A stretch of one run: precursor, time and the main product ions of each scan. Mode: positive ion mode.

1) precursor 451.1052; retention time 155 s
152.057 100
129.101 10
136.061 10
112.053 8
153.035 8
153.055 8
384.241 8
169.068 7
318.181 6
389.045 6
428.890 6
216.083 6
270.069 6
327.996 6
173.051 6
226.075 6
335.731 6
102.053 6

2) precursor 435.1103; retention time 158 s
136.060 100
216.088 27
111.043 19
112.049 18
127.049 16
225.086 15
152.054 15
130.840 15
150.059 12
175.112 12
276.038 12
251.146 11
303.145 11
224.176 11
91.877 10
131.115 10
400.216 10
215.978 10

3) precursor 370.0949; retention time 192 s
229.037 100
211.026 67
193.017 35
175.006 30
152.011 26
97.992 26
110.071 18
169.015 17
252.061 16
120.079 15
197.010 15
255.001 15
129.147 14
130.102 14
132.994 14
133.996 13
231.043 13
153.022 13

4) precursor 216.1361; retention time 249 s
159.068 100
216.140 31
172.073 30
184.072 19
102.126 16
178.055 16
115.996 14
120.038 14
150.980 13
118.062 13
97.068 12
130.057 12
160.067 11
214.022 11
170.054 11
155.067 10
203.058 10
177.046 10

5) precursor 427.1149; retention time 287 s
191.039 100
192.042 14
205.059 14
272.115 13
146.057 10
305.093 9
105.035 9
233.120 9
275.138 9
136.001 9
314.226 9
207.148 8
206.062 8
131.101 8
303.086 8
246.153 8
267.178 8
224.964 8

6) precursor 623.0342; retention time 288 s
623.029 100
540.004 99
477.981 41
492.980 34
317.129 32
101.076 31
322.886 31
269.922 29
267.010 27
558.026 26
120.076 26
388.880 26
499.040 26
393.953 25
265.159 25
260.137 24
326.011 24
449.053 24

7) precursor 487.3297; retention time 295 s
244.168 100
245.169 14
121.062 11
102.067 10
136.087 10
242.152 10
302.181 10
299.165 10
245.033 10
364.949 10
369.200 10
426.272 10
312.857 9
78.997 9
139.118 9
240.951 9
320.935 9
142.923 9

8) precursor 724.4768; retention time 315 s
437.194 100
438.202 70
407.939 18
347.309 15
423.334 14
115.086 14
231.112 13
79.943 12
449.134 12
525.118 12
527.677 12
310.271 11
385.009 11
328.122 11
663.867 11
370.893 11
339.280 10
359.185 10

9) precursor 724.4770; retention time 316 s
437.191 100
438.198 27
390.143 14
229.125 14
630.495 13
214.988 13
409.064 13
310.271 13
355.285 13
440.189 13
347.316 12
446.202 12
362.163 12
477.120 11
722.810 11
592.227 11
605.223 11
331.009 10

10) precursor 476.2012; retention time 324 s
337.203 100
319.202 31
355.214 27
335.163 19
338.211 18
195.966 15
320.204 14
473.168 14
256.129 14
289.013 13
341.194 13
225.069 13
353.185 13
344.658 13
115.997 13
322.226 13
278.142 13
137.095 12

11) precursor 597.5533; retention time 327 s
310.271 100
311.277 32
288.284 25
244.189 20
314.283 19
121.088 17
183.130 17
462.947 15
296.890 15
181.040 14
118.084 14
304.247 14
553.137 14
222.079 13
95.086 13
150.963 12
164.111 12
309.162 12

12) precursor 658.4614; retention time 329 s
244.262 100
245.268 23
214.060 12
258.185 11
329.037 10
417.002 10
339.269 10
339.240 10
343.117 10
284.107 10
363.887 10
646.280 10
115.992 9
394.841 9
553.160 9
292.862 9
248.131 9
337.222 9

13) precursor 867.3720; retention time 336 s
453.170 100
454.172 35
455.168 14
534.880 3
479.237 3
456.166 3
575.366 2
693.576 2
356.283 2
309.232 2
418.384 2
364.187 2
502.560 2
456.685 2
604.564 2
166.093 2
204.085 2
569.298 2

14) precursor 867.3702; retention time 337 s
453.166 100
454.165 40
455.170 13
437.204 9
453.771 8
453.267 7
173.077 6
300.259 5
433.173 5
122.058 5
557.216 5
181.027 5
456.379 5
285.926 5
448.123 5
663.872 5
192.120 5
301.141 4

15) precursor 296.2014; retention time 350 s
159.068 100
184.074 99
173.082 58
172.077 52
185.083 36
186.091 34
296.201 27
198.089 23
151.110 19
158.057 19
133.104 15
195.132 15
170.955 15
120.086 14
194.020 14
120.056 14
183.060 14
61.891 13

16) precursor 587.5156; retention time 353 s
316.322 100
272.201 69
317.327 32
270.186 22
273.206 22
271.193 9
318.329 9
373.227 7
341.129 5
339.242 5
216.095 4
111.112 4
270.109 4
315.945 4
182.963 4
444.836 4
122.847 4
268.104 4

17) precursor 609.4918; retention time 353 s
339.251 100
337.238 30
338.304 30
340.254 24
294.182 23
373.231 14
295.186 13
282.275 11
339.304 11
328.335 10
258.109 10
379.317 9
293.124 9
396.218 9
248.874 9
270.185 9
297.208 9
337.186 8

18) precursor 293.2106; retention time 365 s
184.076 100
185.084 44
293.211 21
249.184 16
121.060 13
177.046 13
186.085 12
151.115 11
158.067 11
242.958 11
170.065 10
171.069 10
181.105 10
243.131 10
158.007 10
205.048 9
109.097 9
223.132 9

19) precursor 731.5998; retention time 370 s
184.073 100
185.077 25
408.288 15
581.244 15
394.185 14
518.085 14
102.961 14
455.317 14
143.134 14
262.086 13
462.847 13
414.278 13
460.225 13
138.051 12
403.191 12
435.347 12
374.223 12
691.539 12

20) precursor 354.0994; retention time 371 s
191.040 100
275.138 28
109.102 26
336.328 25
205.054 22
298.211 21
260.050 17
146.962 17
219.066 15
352.294 15
251.243 15
337.115 15
165.128 14
192.038 14
268.272 14
218.902 14
184.075 13
283.143 13

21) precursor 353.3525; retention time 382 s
191.040 100
192.041 18
204.055 14
205.051 13
336.324 12
179.143 11
151.139 11
294.012 9
146.064 9
282.154 9
106.084 9
169.986 9
210.180 8
327.191 8
207.108 8
328.186 8
175.062 8
274.998 8

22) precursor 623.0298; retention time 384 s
540.006 100
321.244 53
177.120 47
539.584 46
179.184 42
283.029 39
483.288 38
346.225 38
558.028 36
580.397 36
413.976 35
332.218 34
337.120 34
603.411 34
176.116 32
184.070 32
415.968 32
475.994 32

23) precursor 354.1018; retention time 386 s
191.040 100
192.044 15
204.047 13
193.038 6
205.054 5
206.056 3
146.059 2
172.079 2
260.112 2
219.069 1
123.962 1
149.023 1
189.011 1
160.037 1
179.048 1
65.023 1
156.166 1
233.108 1

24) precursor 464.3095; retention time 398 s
464.307 100
162.113 52
374.351 42
257.116 41
185.118 40
274.129 40
285.191 40
321.316 38
353.175 38
127.035 37
345.254 37
152.072 37
322.299 37
294.917 36
149.018 36
295.162 36
223.025 35
449.033 35

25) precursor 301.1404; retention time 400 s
159.067 100
173.080 33
172.073 32
173.131 26
160.069 26
282.318 20
186.092 19
172.949 17
176.955 16
298.218 15
120.112 15
171.904 15
185.079 15
299.219 15
140.922 14
147.078 14
163.146 14
246.985 14

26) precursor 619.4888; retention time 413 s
321.241 100
322.242 20
319.225 20
323.256 10
299.256 6
320.222 6
300.256 5
540.010 4
266.153 3
245.075 3
358.251 3
184.078 3
196.099 3
319.285 3
481.249 3
133.080 3
316.170 3
277.207 3

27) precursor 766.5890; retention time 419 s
466.329 100
467.331 38
468.346 34
312.330 33
425.300 25
198.050 22
448.314 18
195.010 14
466.389 14
627.542 13
407.289 13
469.342 12
616.385 12
184.087 11
457.343 11
470.245 10
701.354 10
294.312 10

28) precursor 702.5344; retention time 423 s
184.073 100
133.086 38
503.297 25
177.112 25
405.169 12
321.245 12
325.137 12
504.318 10
305.170 9
175.097 8
327.209 8
415.245 8
406.163 8
307.222 7
393.228 7
450.251 7
355.368 7
127.162 7

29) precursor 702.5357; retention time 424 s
184.074 100
133.086 72
134.092 21
504.306 18
221.136 17
177.111 16
164.922 16
325.140 13
523.085 13
133.065 12
365.227 11
185.079 11
322.241 11
438.348 11
406.255 10
321.096 10
365.280 10
627.489 10

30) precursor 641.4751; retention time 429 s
343.222 100
344.227 36
347.261 21
344.259 19
327.184 18
321.246 17
345.240 17
130.039 14
290.097 13
142.936 13
345.117 12
406.906 12
413.241 12
119.084 12
236.184 11
346.237 11
188.102 11
283.144 11

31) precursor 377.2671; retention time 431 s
149.094 100
83.063 95
123.078 85
165.118 83
290.933 82
121.102 81
328.190 81
182.077 77
220.028 77
347.316 77
183.122 75
109.097 74
355.199 74
226.081 70
251.994 69
280.131 69
147.047 68
191.038 68

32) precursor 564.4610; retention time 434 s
564.462 100
270.283 41
133.066 20
321.212 19
133.092 18
277.218 15
137.133 14
114.132 13
463.529 13
193.157 13
208.131 13
477.420 13
220.069 12
548.500 12
218.968 12
190.942 12
129.057 12
132.986 12

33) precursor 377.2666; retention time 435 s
331.211 100
182.093 65
101.058 64
133.089 53
179.101 53
191.049 52
361.354 50
270.236 48
149.023 47
221.144 47
105.069 45
131.084 45
187.149 45
184.075 45
189.057 45
328.185 44
125.004 41
241.173 41

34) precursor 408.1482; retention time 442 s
191.042 100
184.076 55
202.032 36
264.267 28
258.048 15
405.378 15
260.128 14
313.216 14
239.140 14
163.018 14
405.330 13
247.074 13
391.335 13
125.000 12
159.090 12
156.096 12
244.077 12
288.220 12

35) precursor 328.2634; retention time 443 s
328.265 100
172.077 18
159.069 16
326.255 10
186.104 9
185.081 9
184.074 8
185.108 8
96.089 6
198.974 6
214.119 6
119.064 6
175.020 6
267.157 5
135.006 5
173.087 5
109.105 5
268.314 5

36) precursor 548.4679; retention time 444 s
270.280 100
548.465 93
219.174 61
271.285 17
220.180 13
305.203 11
366.259 10
288.286 9
493.401 9
415.279 9
474.397 8
325.147 8
240.272 7
259.168 7
124.043 7
276.183 7
169.124 7
310.204 7

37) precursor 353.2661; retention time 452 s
159.067 100
172.076 51
315.192 49
166.139 43
214.120 42
311.175 40
313.244 40
217.074 39
249.997 39
163.147 38
317.249 38
256.163 37
338.333 37
149.096 36
351.319 36
200.101 35
112.086 34
284.302 34

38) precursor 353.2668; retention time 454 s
338.336 100
172.074 97
257.183 87
151.110 71
167.022 67
229.047 64
217.095 62
112.029 61
207.126 61
215.117 59
95.082 58
97.044 58
102.070 58
197.095 56
158.069 55
184.065 53
173.074 52
119.086 51

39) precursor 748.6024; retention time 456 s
184.075 100
748.606 36
604.534 26
204.092 23
605.530 21
746.606 12
422.331 12
565.439 11
578.509 11
746.669 11
419.198 10
493.338 10
306.105 10
603.546 10
138.057 9
186.079 9
259.202 9
366.151 9

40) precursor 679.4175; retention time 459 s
353.265 100
351.250 17
679.418 17
349.272 10
354.273 8
231.137 6
347.255 5
349.222 5
184.074 4
350.262 4
345.234 4
352.249 4
313.280 4
495.406 4
348.255 4
331.287 4
677.475 4
373.214 3

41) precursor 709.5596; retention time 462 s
379.284 100
184.074 79
351.251 27
380.281 21
353.264 19
185.078 17
352.255 12
357.222 11
354.271 9
381.288 9
380.333 9
351.091 8
539.331 8
184.116 7
707.562 7
351.191 7
250.196 6
424.944 6

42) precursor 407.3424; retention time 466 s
407.341 100
184.071 27
264.265 12
133.082 12
191.041 8
273.139 6
205.196 6
256.947 6
124.039 6
123.111 5
247.234 5
177.088 5
202.037 5
114.092 5
273.254 5
405.414 5
266.122 5
350.696 5

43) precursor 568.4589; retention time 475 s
298.310 100
568.463 46
286.311 24
264.273 23
299.317 20
197.076 18
318.064 16
115.077 15
275.331 14
270.318 14
295.121 14
102.091 13
300.318 13
228.253 13
383.358 13
110.098 12
271.328 12
113.975 12

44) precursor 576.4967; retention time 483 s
298.309 100
576.503 85
219.175 55
299.316 24
220.172 18
316.323 16
258.275 15
286.317 15
271.305 13
255.995 12
125.053 12
97.099 12
306.233 12
323.211 11
259.171 11
375.266 11
272.298 11
189.987 11

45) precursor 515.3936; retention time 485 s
515.389 100
147.117 10
164.927 10
349.283 9
354.394 9
202.130 9
241.213 9
478.354 9
154.135 8
350.190 8
446.404 8
109.099 8
248.019 8
275.189 8
307.170 8
133.080 7
218.168 7
258.284 7

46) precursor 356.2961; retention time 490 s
356.293 100
105.065 15
226.057 14
103.879 13
91.055 13
121.112 13
129.921 13
97.103 12
159.075 12
102.039 11
135.117 11
153.122 11
333.255 11
354.282 11
139.043 10
172.074 10
175.067 10
331.223 10

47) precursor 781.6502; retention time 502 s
423.344 100
184.073 55
424.348 32
381.297 8
421.298 5
425.354 4
382.294 4
185.075 3
425.344 3
424.427 3
721.492 3
426.381 3
524.501 2
627.091 2
361.192 2
526.500 2
134.093 2
385.249 2

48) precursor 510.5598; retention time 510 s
510.559 100
282.315 18
256.265 15
492.561 14
258.278 13
286.313 12
254.283 9
255.299 7
169.070 7
138.044 7
381.227 7
493.542 7
362.337 7
195.176 6
184.075 6
215.759 6
259.275 6
225.155 6

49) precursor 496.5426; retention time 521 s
496.541 100
240.269 34
255.235 23
478.533 22
365.189 19
399.238 19
268.306 18
95.086 18
193.052 17
335.356 17
123.118 16
342.282 15
190.103 15
219.177 15
282.311 15
231.091 14
493.346 14
274.260 14

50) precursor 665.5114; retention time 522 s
524.502 100
525.503 31
406.142 18
213.118 18
522.486 17
430.818 16
339.287 16
186.072 15
353.235 15
663.759 14
195.193 14
184.076 14
298.278 14
326.309 13
168.066 13
343.209 13
409.245 12
551.314 12

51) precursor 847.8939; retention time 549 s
184.073 100
510.563 82
511.560 29
780.549 15
494.362 12
272.121 8
309.159 7
341.246 7
291.299 7
515.448 7
377.291 6
252.272 6
490.480 6
104.110 6
250.248 6
687.625 6
173.158 6
577.513 6

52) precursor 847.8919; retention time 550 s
510.561 100
184.073 54
511.566 36
185.074 14
509.326 8
512.564 8
510.478 7
110.938 6
513.567 5
661.136 5
47.999 5
204.005 5
460.383 5
799.183 5
606.555 5
283.027 4
510.314 4
138.051 4

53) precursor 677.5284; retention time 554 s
536.510 100
537.500 41
538.519 34
539.521 29
539.556 28
173.082 14
235.149 14
312.289 14
422.248 14
294.283 14
163.067 13
524.401 13
539.428 13
221.139 12
536.022 12
549.344 12
264.290 12
225.231 12

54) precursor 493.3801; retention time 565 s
433.325 100
405.326 84
451.333 70
406.330 39
452.331 32
433.371 24
294.319 15
478.531 15
434.329 15
452.021 15
277.185 14
180.196 13
240.274 13
269.211 13
139.107 13
397.791 13
451.185 13
110.108 12

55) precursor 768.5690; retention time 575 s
184.075 100
164.007 26
146.980 13
766.535 12
185.078 12
146.003 8
120.964 7
310.097 7
194.999 7
185.048 7
221.124 7
371.301 7
577.533 7
186.078 7
524.097 7
127.075 7
508.380 7
576.484 7

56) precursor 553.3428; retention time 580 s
497.279 100
498.281 28
441.210 17
282.312 14
492.562 13
550.627 12
499.296 9
268.301 7
464.532 7
385.237 7
551.626 7
511.394 6
551.595 6
254.287 6
437.309 6
255.297 6
155.011 6
231.094 6

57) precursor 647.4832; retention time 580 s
647.489 100
336.213 18
522.586 17
644.472 17
323.302 16
322.248 16
148.025 15
117.104 15
363.179 15
644.514 14
322.134 14
539.336 13
567.437 13
353.261 13
373.306 13
134.140 12
428.319 12
108.082 12

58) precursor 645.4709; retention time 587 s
645.473 100
333.203 18
371.285 15
178.050 14
307.195 14
264.264 12
589.176 12
335.216 12
346.203 12
304.130 11
643.606 11
241.195 11
138.096 11
529.424 11
580.015 11
343.210 11
576.545 11
147.120 10

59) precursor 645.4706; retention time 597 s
645.469 100
643.461 26
333.197 24
643.595 19
389.234 15
304.161 12
586.611 11
643.529 11
123.089 11
557.578 11
313.275 11
237.217 10
184.132 10
390.352 10
586.544 10
576.476 10
476.443 9
182.131 9

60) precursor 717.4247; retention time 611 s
497.280 100
717.427 34
498.280 23
184.075 21
499.296 16
243.140 13
151.112 12
222.155 12
657.506 10
178.102 8
431.140 7
421.250 7
497.425 7
181.112 7
150.104 7
175.145 7
137.095 7
210.151 7

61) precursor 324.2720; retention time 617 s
324.272 100
135.119 11
109.099 11
100.016 9
119.086 9
267.150 9
112.023 9
213.104 9
126.037 8
239.094 8
272.171 8
101.012 8
196.110 7
99.010 7
295.057 7
111.116 7
300.800 7
138.903 7

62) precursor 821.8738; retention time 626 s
536.577 100
537.580 55
184.072 23
538.574 16
539.596 15
224.866 12
286.182 12
289.199 11
381.193 11
153.164 11
163.999 11
277.221 11
528.504 10
369.842 10
177.106 10
271.315 9
510.564 9
314.991 9

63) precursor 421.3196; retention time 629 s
421.320 100
419.362 13
124.899 10
108.046 10
211.086 9
244.216 9
137.064 9
268.252 9
134.081 9
321.198 8
207.090 8
240.229 8
403.300 8
106.066 8
194.097 8
373.369 8
419.285 7
149.025 7

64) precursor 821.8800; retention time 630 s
536.573 100
537.577 60
286.176 24
382.442 14
510.585 13
766.585 13
340.980 13
288.200 12
538.584 11
117.090 11
453.512 11
184.086 11
120.959 10
177.111 10
196.007 10
287.312 10
293.678 10
539.593 10

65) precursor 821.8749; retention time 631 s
536.577 100
537.578 34
288.197 20
510.565 12
184.070 12
186.084 11
766.556 10
538.585 10
293.195 9
447.455 9
488.986 9
766.605 9
282.158 9
173.150 8
194.156 8
213.967 8
294.238 8
536.663 8

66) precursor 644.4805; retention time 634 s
576.493 100
577.495 42
260.164 34
342.236 26
578.485 22
133.084 19
261.158 19
576.564 17
607.424 16
363.302 16
576.685 15
118.090 14
177.115 14
264.261 14
157.083 14
278.244 14
131.074 13
430.656 13

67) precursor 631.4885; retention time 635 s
631.491 100
375.248 33
319.225 28
313.273 20
320.231 18
264.266 14
376.244 14
576.489 11
183.129 8
153.124 8
265.281 8
266.938 8
320.336 8
514.458 7
375.331 7
149.132 7
268.294 7
321.248 7

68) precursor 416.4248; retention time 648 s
416.421 100
236.910 13
183.105 13
329.206 12
139.077 10
163.096 10
258.204 10
261.253 10
165.013 9
331.189 9
369.256 9
149.020 9
370.273 9
102.117 9
235.017 8
271.125 8
286.316 8
231.111 8

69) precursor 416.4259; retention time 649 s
416.427 100
141.048 11
123.122 11
149.023 10
369.235 9
371.243 9
116.024 9
147.120 8
305.115 8
267.232 8
333.107 8
193.008 8
278.215 8
289.044 8
279.271 8
171.132 7
260.202 7
373.271 7

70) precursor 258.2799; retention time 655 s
175.062 100
188.071 36
162.049 23
189.079 23
250.791 16
147.067 16
173.082 14
135.067 14
158.057 14
203.106 14
185.099 13
149.125 13
200.106 12
201.100 12
176.069 12
215.123 12
146.061 11
186.088 11

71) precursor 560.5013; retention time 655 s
560.506 100
261.267 21
138.107 18
227.105 18
557.584 17
558.484 16
281.267 15
286.310 14
459.413 14
257.107 14
345.353 14
251.122 13
283.255 13
542.544 13
124.086 13
349.239 13
120.990 13
513.476 13

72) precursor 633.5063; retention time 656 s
633.500 100
337.268 59
277.215 35
255.236 33
631.512 25
599.507 23
283.264 23
264.270 23
263.234 22
600.495 20
109.101 17
95.053 16
495.429 16
510.565 16
173.168 15
404.335 15
482.530 15
295.122 14

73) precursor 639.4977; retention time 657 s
639.498 100
264.269 13
121.881 12
193.066 12
482.532 11
125.109 10
272.210 10
100.073 10
177.167 9
268.291 9
509.370 9
286.325 9
177.106 8
113.134 8
255.236 8
265.169 8
332.197 8
127.073 8

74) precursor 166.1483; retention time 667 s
124.124 100
107.092 22
125.126 14
95.090 12
123.119 9
96.095 7
134.128 7
124.164 7
106.101 7
166.152 7
55.979 6
106.115 6
108.092 6
109.116 5
110.117 5
126.166 4
117.946 4
125.978 3

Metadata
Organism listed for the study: Pseudomonas aeruginosa group
Mass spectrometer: maXis
Study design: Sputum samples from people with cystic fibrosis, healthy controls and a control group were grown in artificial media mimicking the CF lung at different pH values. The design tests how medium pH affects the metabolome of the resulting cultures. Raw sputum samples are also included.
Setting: pH 5
Material: sputum culture in artificial CF medium
Health: cystic fibrosis
Data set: WinCF pH Experiments
MassIVE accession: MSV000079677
